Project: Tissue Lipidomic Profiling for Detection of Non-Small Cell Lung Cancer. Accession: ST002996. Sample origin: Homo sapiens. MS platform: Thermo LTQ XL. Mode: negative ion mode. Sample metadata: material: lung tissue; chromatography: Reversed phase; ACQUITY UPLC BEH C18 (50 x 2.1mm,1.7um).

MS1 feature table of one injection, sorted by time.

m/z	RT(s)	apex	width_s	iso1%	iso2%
332.4793	138	5.5e4	10	-	-
655.4223	140	4.4e5	9	37	-
508.3410	140	3.9e5	12	32	-
481.2991	140	2.5e5	9	27	-
647.3841	140	2.1e5	9	43	-
807.4219	140	1.2e5	11	-	-
341.2698	140	9.8e4	17	-	-
701.4279	140	7.8e4	5	-	-
176.8252	140	5.7e4	15	-	-
173.0711	140	5.6e4	35	-	-
247.9212	140	4.7e4	36	-	-
370.2787	141	4.1e5	10	22	-
180.8587	141	1.7e5	24	-	-
994.5910	141	1.3e5	10	55	-
195.0305	141	8.4e4	127	-	-
192.0407	141	6.2e4	24	-	-
224.0461	141	5.8e4	69	-	-
550.2820	141	4.8e4	9	-	-
467.3002	142	1.7e5	12	-	-
148.0141	142	1.3e5	24	-	-
117.0195	142	1.0e5	32	-	-
499.3087	142	9.1e4	7	-	-
230.0567	142	5.3e4	23	-	-
198.0412	142	5.1e4	38	-	-
648.4251	142	5.0e4	11	-	-
168.9884	142	4.9e4	141	-	-
204.0408	142	4.8e4	35	-	-
547.3663	144	4.1e5	9	36	-
457.2981	144	2.5e5	8	26	-
454.3226	144	2.5e5	8	-	-
722.5996	144	1.8e5	5	-	-
534.3568	144	1.6e5	15	46	-
546.3698	144	1.0e5	8	-	-
477.3151	144	1.0e5	8	-	-
431.2991	144	7.1e4	5	-	-
517.3552	144	6.7e4	5	-	-
205.0248	144	6.6e4	12	-	-
808.4244	144	6.1e4	11	-	-
931.5959	144	5.9e4	9	-	-
120.0272	144	5.6e4	51	-	-
514.3576	144	5.3e4	5	-	-
203.0455	144	5.1e4	27	-	-
967.5717	144	5.1e4	7	-	-
218.0465	144	5.0e4	121	-	-
103.0387	145	5.7e4	39	-	-
264.7667	145	5.4e4	26	-	-
125.0231	146	4.6e4	40	-	-
131.0701	147	6.0e4	72	-	-
724.9107	147	4.9e4	38	-	-
262.0734	147	4.9e4	19	-	-
144.0556	149	2.9e5	199	-	-
560.3726	149	7.3e4	13	-	-
115.0288	149	5.8e4	141	-	-
172.0144	149	5.3e4	49	-	-
134.0348	150	4.0e5	120	-	-
577.3752	150	3.3e5	10	37	-
551.3593	150	4.6e4	8	-	-
204.0297	151	5.0e4	12	-	-
205.9182	151	5.0e4	40	-	-
140.0242	153	2.8e5	267	-	-
674.4410	153	7.5e4	14	-	-
561.3801	154	5.8e5	13	42	8
1074.9177	154	6.2e4	11	-	-
479.3203	155	5.6e5	14	28	9
511.3099	155	5.8e4	9	-	-
139.0501	155	5.0e4	43	-	-
255.8438	157	2.9e5	46	-	-
162.9814	158	2.5e5	249	-	-
580.3626	158	2.4e5	18	31	-
446.3312	158	2.2e5	10	26	-
582.4145	158	1.3e5	12	30	-
167.9025	158	5.6e4	75	-	-
221.8000	158	4.8e4	34	-	-
472.3469	159	1.6e5	10	-	-
608.4306	159	1.1e5	12	42	-
366.9402	159	5.0e4	47	-	-
119.0336	159	4.8e4	23	-	-
355.2857	160	7.6e4	9	-	-
606.3787	162	1.1e5	16	-	-
518.3617	164	2.1e5	10	34	-
476.3417	164	1.0e5	9	-	-
123.0551	164	6.1e4	51	-	-
134.0348	165	3.8e5	15	-	-
262.0446	165	4.7e4	52	-	-
502.3574	165	4.7e4	9	-	-
117.0195	166	9.6e4	14	-	-
122.0428	167	4.8e4	39	-	-
634.4461	168	1.7e5	11	35	-
196.9098	168	1.1e5	138	-	-
180.0558	168	6.3e4	71	-	-
522.3565	168	5.8e4	9	-	-
851.4478	168	5.4e4	7	-	-
498.3626	168	5.1e4	10	-	-
159.0666	169	1.6e5	261	-	-
528.4272	169	9.0e4	10	-	-
339.3270	169	5.0e4	15	-	-
365.3427	169	4.7e4	9	-	-
607.3856	171	1.5e5	13	-	-
494.3623	171	1.0e5	14	38	-
554.4429	171	6.2e4	11	-	-
